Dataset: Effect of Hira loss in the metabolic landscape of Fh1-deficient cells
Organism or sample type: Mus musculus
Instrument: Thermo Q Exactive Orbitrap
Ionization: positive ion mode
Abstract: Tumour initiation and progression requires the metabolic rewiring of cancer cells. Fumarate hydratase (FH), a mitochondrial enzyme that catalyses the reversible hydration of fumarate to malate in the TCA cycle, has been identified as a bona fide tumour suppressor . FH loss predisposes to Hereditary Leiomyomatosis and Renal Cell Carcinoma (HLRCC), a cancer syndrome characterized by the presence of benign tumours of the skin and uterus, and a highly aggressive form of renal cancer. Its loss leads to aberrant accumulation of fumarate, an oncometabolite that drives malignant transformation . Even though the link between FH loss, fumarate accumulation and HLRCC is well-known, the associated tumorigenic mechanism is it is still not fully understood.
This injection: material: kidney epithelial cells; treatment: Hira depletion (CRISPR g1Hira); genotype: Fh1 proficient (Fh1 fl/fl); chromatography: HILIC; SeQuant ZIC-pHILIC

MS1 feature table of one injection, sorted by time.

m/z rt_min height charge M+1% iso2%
234.025 11.53 6.7e5 - - -
114.066 11.53 6.5e5 - - -
213.040 11.53 5.8e5 - - -
455.075 11.53 3.4e5 - - -
184.139 11.53 3.2e5 - - -
606.196 11.53 3.1e5 - - -
225.134 11.55 3.9e5 - - -
139.017 11.55 2.8e5 - - -
195.088 11.57 6.8e5 - - -
405.009 11.57 4.3e5 - - -
184.102 11.57 3.5e5 - - -
190.117 11.57 3.3e5 - - -
422.183 11.57 3.3e5 - - -
258.110 11.59 2.0e6 - - -
212.081 11.59 1.1e6 - - -
74.060 11.59 7.1e5 - - -
343.164 11.59 4.3e5 - - -
84.044 11.59 4.1e5 - - -
196.080 11.59 3.5e5 - - -
212.128 11.59 3.2e5 - - -
336.147 11.59 2.8e5 - - -
506.205 11.59 2.6e5 - - -
245.149 11.59 2.6e5 - - -
397.167 11.59 2.2e5 - - -
324.059 11.61 7.9e5 - - -
98.984 11.61 7.6e5 - - -
212.078 11.61 6.6e5 - - -
380.173 11.61 4.1e5 - - -
292.102 11.61 3.4e5 - - -
372.065 11.61 3.4e5 - - -
274.092 11.61 3.0e5 - - -
131.053 11.61 2.8e5 - - -
374.062 11.61 2.7e5 - - -
212.176 11.61 2.4e5 - - -
205.037 11.61 2.2e5 - - -
262.103 11.63 8.8e5 - - -
615.153 11.63 7.0e5 1 19 -
166.086 11.63 4.1e5 - - -
394.189 11.63 2.7e5 - - -
505.221 11.63 2.5e5 - - -
139.018 11.63 2.4e5 - - -
235.092 11.64 3.8e5 - - -
250.051 11.66 1.4e6 - - -
111.055 11.66 6.0e5 - - -
405.199 11.66 3.8e5 - - -
473.191 11.66 3.6e5 - - -
198.124 11.66 3.3e5 - - -
235.154 11.66 2.9e5 - - -
731.275 11.66 2.5e5 - - -
560.160 11.66 2.3e5 - - -
146.165 11.68 2.3e6 - - -
382.200 11.68 1.1e6 1 21 -
157.170 11.68 8.1e5 - - -
424.185 11.68 7.7e5 - - -
236.073 11.68 4.4e5 - - -
275.103 11.68 3.0e5 - - -
157.080 11.68 2.4e5 - - -
417.142 11.68 2.4e5 - - -
158.165 11.68 2.3e5 - - -
142.097 11.68 2.2e5 - - -
445.164 11.70 1.7e6 1 15 -
335.073 11.70 9.9e5 - - -
300.194 11.70 7.5e5 - - -
330.072 11.70 6.7e5 - - -
89.107 11.70 5.6e5 - - -
425.178 11.70 4.4e5 - - -
521.174 11.70 3.6e5 - - -
610.231 11.70 2.2e5 - - -
428.275 11.70 2.1e5 - - -
187.107 11.72 8.8e5 - - -
74.060 11.72 8.6e5 - - -
86.060 11.72 8.4e5 - - -
72.081 11.72 5.2e5 - - -
105.074 11.72 3.9e5 - - -
358.163 11.72 3.8e5 - - -
285.147 11.72 2.7e5 - - -
129.138 11.72 2.5e5 - - -
88.076 11.74 1.9e6 - - -
98.984 11.74 7.5e5 - - -
353.206 11.74 4.3e5 - - -
130.086 11.74 4.0e5 - - -
92.071 11.74 3.7e5 - - -
84.044 11.74 3.3e5 - - -
223.096 11.74 2.5e5 - - -
180.159 11.74 2.3e5 - - -
246.133 11.74 2.2e5 - - -
76.039 11.74 2.2e5 - - -
231.124 11.76 3.4e5 - - -
127.086 11.76 2.9e5 - - -
77.021 11.76 2.7e5 - - -
102.091 11.76 2.6e5 - - -
385.196 11.76 2.4e5 - - -
212.014 11.76 2.1e5 - - -
326.159 11.78 2.2e5 - - -
258.662 11.80 2.3e6 2 29 -
176.962 11.82 6.0e5 - - -
256.927 11.82 4.9e5 - - -
221.077 11.82 3.1e5 - - -
86.096 11.84 4.3e5 - - -
156.042 11.84 2.5e5 - - -
